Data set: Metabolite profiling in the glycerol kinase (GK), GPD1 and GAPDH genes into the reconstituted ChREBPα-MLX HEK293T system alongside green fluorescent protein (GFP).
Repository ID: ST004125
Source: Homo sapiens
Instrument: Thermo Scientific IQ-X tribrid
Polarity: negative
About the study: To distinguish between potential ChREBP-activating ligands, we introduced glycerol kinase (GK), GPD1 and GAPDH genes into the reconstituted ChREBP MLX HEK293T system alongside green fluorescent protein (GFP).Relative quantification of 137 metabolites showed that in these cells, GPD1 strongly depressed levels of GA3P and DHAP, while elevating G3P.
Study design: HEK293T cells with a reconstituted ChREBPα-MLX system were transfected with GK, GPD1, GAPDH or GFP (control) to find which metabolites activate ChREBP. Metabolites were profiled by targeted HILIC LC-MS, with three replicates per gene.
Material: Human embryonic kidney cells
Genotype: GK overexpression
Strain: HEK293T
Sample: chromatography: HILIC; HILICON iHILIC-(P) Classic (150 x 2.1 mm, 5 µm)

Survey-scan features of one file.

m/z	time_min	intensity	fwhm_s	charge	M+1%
275.104	5.65	1.8e4	9	-	-
343.162	5.65	1.7e4	12	-	-
99.045	5.65	1.6e4	15	-	-
329.147	5.65	1.5e4	12	-	-
253.019	5.65	1.4e4	12	-	-
350.947	5.65	1.4e4	15	-	-
269.054	5.67	2.0e5	9	1	9
244.094	5.67	9.4e4	8	-	-
188.093	5.67	8.8e4	12	-	-
158.082	5.67	8.0e4	9	1	9
169.098	5.67	7.9e4	49	1	11
141.067	5.67	5.2e4	14	-	-
248.054	5.67	3.1e4	50	-	-
143.046	5.67	2.9e4	11	-	-
314.101	5.67	2.8e4	9	-	-
228.099	5.67	1.7e4	21	-	-
337.044	5.67	1.6e4	6	-	-
134.943	5.67	1.4e4	26	-	-
263.088	5.67	1.3e4	8	-	-
221.093	5.70	3.3e4	9	-	-
211.109	5.70	2.6e4	21	-	-
363.141	5.70	2.0e4	9	-	-
283.068	5.72	6.3e4	11	1	11
137.035	5.72	2.1e4	15	-	-
319.045	5.72	2.0e4	9	-	-
325.152	5.72	1.3e4	17	-	-
109.041	5.75	2.9e4	12	-	-
444.121	5.78	1.7e4	8	-	-
685.200	5.78	1.5e4	9	-	-
72.943	5.78	1.2e4	18	-	-
215.067	5.80	2.0e5	9	1	9
237.024	5.80	1.6e5	14	1	3
219.014	5.80	2.4e4	11	-	-
315.100	5.80	1.9e4	6	-	-
193.017	5.80	1.8e4	14	-	-
254.038	5.83	1.8e5	15	1	9
236.028	5.83	4.2e4	14	-	-
140.976	5.83	2.0e4	17	-	-
142.973	5.83	1.8e4	17	-	-
70.946	5.83	1.7e4	17	-	-
151.061	5.85	1.5e5	12	1	6
87.973	5.85	1.4e4	17	-	-
311.115	5.88	2.1e5	11	1	12
310.119	5.88	5.7e4	11	-	-
432.162	5.88	4.0e4	11	1	18
257.031	5.88	2.5e4	15	-	-
226.083	5.90	8.3e4	9	-	-
171.066	5.90	7.0e4	8	-	-
177.057	5.90	6.0e4	9	-	-
352.088	5.90	6.0e4	11	-	-
415.089	5.90	4.8e4	12	-	-
152.048	5.90	4.8e4	6	-	-
388.172	5.90	2.5e4	8	-	-
414.093	5.90	2.3e4	12	-	-
202.119	5.90	1.8e4	11	-	-
213.034	5.90	1.8e4	12	-	-
176.061	5.90	1.5e4	8	-	-
351.091	5.90	1.5e4	11	-	-
257.039	5.90	1.5e4	12	-	-
249.078	5.90	1.4e4	8	-	-
127.076	5.90	1.2e4	8	-	-
292.104	5.93	1.9e5	8	1	11
228.010	5.93	1.3e5	9	1	7
275.070	5.93	1.3e5	8	-	-
185.022	5.93	6.4e4	11	-	-
165.019	5.93	6.2e4	8	-	-
332.016	5.93	5.6e4	15	-	-
152.999	5.93	2.5e4	8	-	-
265.015	5.93	2.4e4	6	-	-
162.023	5.93	2.1e4	14	-	-
276.091	5.93	2.0e4	11	-	-
493.067	5.93	1.9e4	12	-	-
410.989	5.93	1.6e4	12	-	-
261.055	5.93	1.4e4	16	-	-
228.994	5.93	1.4e4	6	-	-
313.050	5.93	1.3e4	6	-	-
315.001	5.93	1.3e4	15	-	-
242.043	5.93	1.2e4	8	-	-
216.099	5.95	1.3e5	11	1	9
296.007	5.95	6.3e4	11	-	-
450.173	5.95	5.1e4	8	-	-
373.984	5.95	4.5e4	8	-	-
378.097	5.95	4.2e4	8	-	-
259.059	5.95	3.2e4	14	-	-
276.126	5.95	3.1e4	6	-	-
252.000	5.95	2.3e4	9	-	-
187.019	5.95	2.2e4	9	-	-
340.998	5.95	2.1e4	8	-	-
259.075	5.95	2.1e4	11	-	-
291.065	5.95	1.7e4	6	-	-
255.109	5.95	1.7e4	12	-	-
346.878	5.95	1.4e4	17	-	-
203.103	5.95	1.4e4	9	-	-
340.001	5.95	1.3e4	6	-	-
286.912	5.98	1.7e5	34	-	-
209.934	5.98	1.1e5	49	1	13
232.924	5.98	1.1e5	34	-	-
288.909	5.98	7.5e4	34	-	-
312.908	5.98	6.1e4	11	1	27
116.075	5.98	5.6e4	12	-	-
268.901	5.98	5.4e4	11	-	-
404.167	5.98	5.1e4	15	1	20
188.093	5.98	4.3e4	14	-	-
143.071	5.98	3.8e4	9	-	-
336.898	5.98	3.8e4	6	-	-
287.911	5.98	2.8e4	34	-	-
356.146	5.98	2.6e4	6	-	-
214.049	5.98	2.4e4	12	-	-
270.898	5.98	2.3e4	9	-	-
217.108	5.98	2.3e4	9	-	-
548.203	5.98	2.2e4	6	-	-
440.144	5.98	2.1e4	14	-	-
234.931	5.98	2.1e4	9	-	-
254.103	5.98	2.0e4	11	-	-
233.924	5.98	1.7e4	32	-	-
311.912	5.98	1.6e4	8	-	-
330.167	5.98	1.5e4	9	-	-
285.120	5.98	1.5e4	6	-	-
408.141	5.98	1.4e4	6	-	-
364.889	5.98	1.4e4	30	-	-
724.325	5.98	1.3e4	9	-	-
445.193	5.98	1.3e4	6	-	-
253.019	5.98	1.2e4	6	-	-
187.061	6.00	5.6e4	9	-	-
315.131	6.00	4.4e4	8	-	-
199.054	6.00	2.6e4	9	-	-
277.032	6.00	2.0e4	9	-	-
220.082	6.00	1.9e4	15	-	-
263.055	6.00	1.9e4	8	-	-
413.204	6.00	1.8e4	8	-	-
224.093	6.00	1.8e4	15	-	-
260.060	6.00	1.7e4	6	-	-
329.146	6.00	1.7e4	8	-	-
333.999	6.00	1.7e4	6	-	-
228.087	6.00	1.6e4	8	-	-
293.114	6.03	1.4e5	8	1	14
502.215	6.03	6.4e4	8	-	-
303.120	6.03	5.2e4	10	1	20
319.097	6.03	4.0e4	9	-	-
277.086	6.03	3.4e4	12	-	-
216.010	6.03	3.3e4	8	-	-
265.093	6.03	2.4e4	6	-	-
349.125	6.03	2.0e4	8	-	-
308.099	6.03	1.3e4	22	-	-
340.033	6.03	1.3e4	6	-	-
102.020	6.05	1.9e5	14	-	-
249.055	6.05	6.6e4	8	-	-
238.039	6.05	5.6e4	10	-	-
361.007	6.05	4.9e4	8	-	-
274.033	6.05	3.7e4	7	-	-
201.124	6.05	3.6e4	9	-	-
299.136	6.05	2.6e4	9	-	-
362.103	6.05	1.8e4	6	-	-
206.067	6.08	1.1e5	7	-	-
260.089	6.08	1.1e5	7	-	-
272.036	6.08	1.1e5	7	-	-
232.082	6.08	8.0e4	7	-	-
246.080	6.08	5.7e4	9	-	-
110.061	6.08	4.9e4	7	-	-
78.986	6.08	4.7e4	10	-	-
337.086	6.08	4.3e4	12	-	-
316.151	6.08	2.9e4	19	-	-
193.072	6.08	1.9e4	7	-	-
225.088	6.08	1.5e4	6	-	-
185.082	6.08	1.4e4	19	-	-
212.093	6.08	1.4e4	15	-	-
331.126	6.08	1.2e4	7	-	-
81.046	6.10	2.0e5	7	-	-
125.036	6.10	1.8e5	7	-	-
293.068	6.10	1.6e5	9	-	-
297.004	6.10	1.5e5	7	-	-
125.001	6.10	1.5e5	15	-	-
158.046	6.10	9.0e4	7	-	-
279.099	6.10	7.3e4	13	-	-
289.086	6.10	6.5e4	7	-	-
305.081	6.10	5.8e4	9	-	-
75.009	6.10	4.7e4	6	-	-
292.072	6.10	4.3e4	7	-	-
231.087	6.10	3.1e4	15	-	-
273.098	6.10	3.0e4	12	-	-
217.071	6.10	2.9e4	12	-	-
290.070	6.10	2.8e4	7	-	-
229.108	6.10	2.6e4	18	-	-
201.077	6.10	2.4e4	9	-	-
417.179	6.10	1.9e4	18	-	-
257.103	6.10	1.7e4	9	-	-
146.028	6.10	1.4e4	9	-	-
197.808	6.13	2.0e5	7	-	-
195.811	6.13	1.5e5	12	-	-
237.124	6.13	1.1e5	22	-	-
199.805	6.13	9.9e4	12	-	-
265.148	6.13	7.3e4	24	-	-
167.837	6.13	7.0e4	9	-	-
158.847	6.13	6.8e4	12	-	-
130.957	6.13	6.8e4	10	-	-
98.025	6.13	6.2e4	17	-	-
256.989	6.13	5.1e4	7	-	-
171.831	6.13	4.6e4	9	-	-
301.109	6.13	3.4e4	7	-	-
221.012	6.13	3.3e4	6	-	-
